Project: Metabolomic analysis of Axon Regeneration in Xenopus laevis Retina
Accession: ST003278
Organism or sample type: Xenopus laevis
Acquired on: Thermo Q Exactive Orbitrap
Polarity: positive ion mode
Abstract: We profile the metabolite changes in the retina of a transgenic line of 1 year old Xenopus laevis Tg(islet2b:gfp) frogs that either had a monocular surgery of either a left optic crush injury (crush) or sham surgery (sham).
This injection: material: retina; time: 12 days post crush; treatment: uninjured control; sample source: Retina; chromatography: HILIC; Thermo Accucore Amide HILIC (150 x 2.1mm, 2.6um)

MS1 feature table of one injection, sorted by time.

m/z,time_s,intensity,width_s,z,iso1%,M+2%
366.2917,135,3.0e5,4,1,25,-
641.3655,135,3.0e5,4,-,-,-
553.3133,135,2.9e5,4,1,42,-
453.2090,135,2.9e5,4,-,-,-
158.1539,135,2.9e5,4,-,-,-
277.1048,135,2.8e5,4,-,-,-
91.0546,135,2.8e5,4,-,-,-
321.1306,135,2.8e5,4,-,-,-
338.2604,135,2.8e5,4,-,-,-
153.1386,135,2.7e5,4,-,-,-
146.9803,135,2.7e5,4,-,-,-
233.0785,135,2.7e5,4,-,-,-
193.1812,135,2.6e5,7,-,-,-
129.1387,135,2.6e5,4,-,-,-
114.1110,135,2.5e5,4,-,-,-
89.1160,135,2.5e5,4,-,-,-
675.3265,135,2.4e5,4,-,-,-
302.2840,135,2.4e5,4,-,-,-
330.3151,135,2.3e5,4,-,-,-
144.1383,135,2.3e5,4,-,-,-
685.3916,135,2.3e5,4,-,-,-
188.1644,135,2.2e5,4,-,-,-
543.2481,135,2.2e5,4,-,-,-
537.3390,135,2.1e5,5,1,35,-
611.3744,135,2.1e5,4,-,-,-
101.1077,135,2.1e5,6,-,-,-
121.9746,135,2.1e5,4,-,-,-
172.1695,135,2.1e5,5,-,-,-
437.2352,135,2.1e5,4,-,-,-
405.0529,135,2.0e5,4,-,-,-
233.1746,135,2.0e5,4,-,-,-
483.2479,135,2.0e5,4,-,-,-
449.2867,135,2.0e5,4,-,-,-
174.1488,135,2.0e5,4,-,-,-
255.1564,135,1.9e5,5,-,-,-
202.1800,135,1.9e5,4,-,-,-
155.1542,135,1.9e5,4,-,-,-
228.2321,135,1.9e5,4,-,-,-
254.2839,135,1.9e5,4,-,-,-
581.3652,135,1.9e5,4,-,-,-
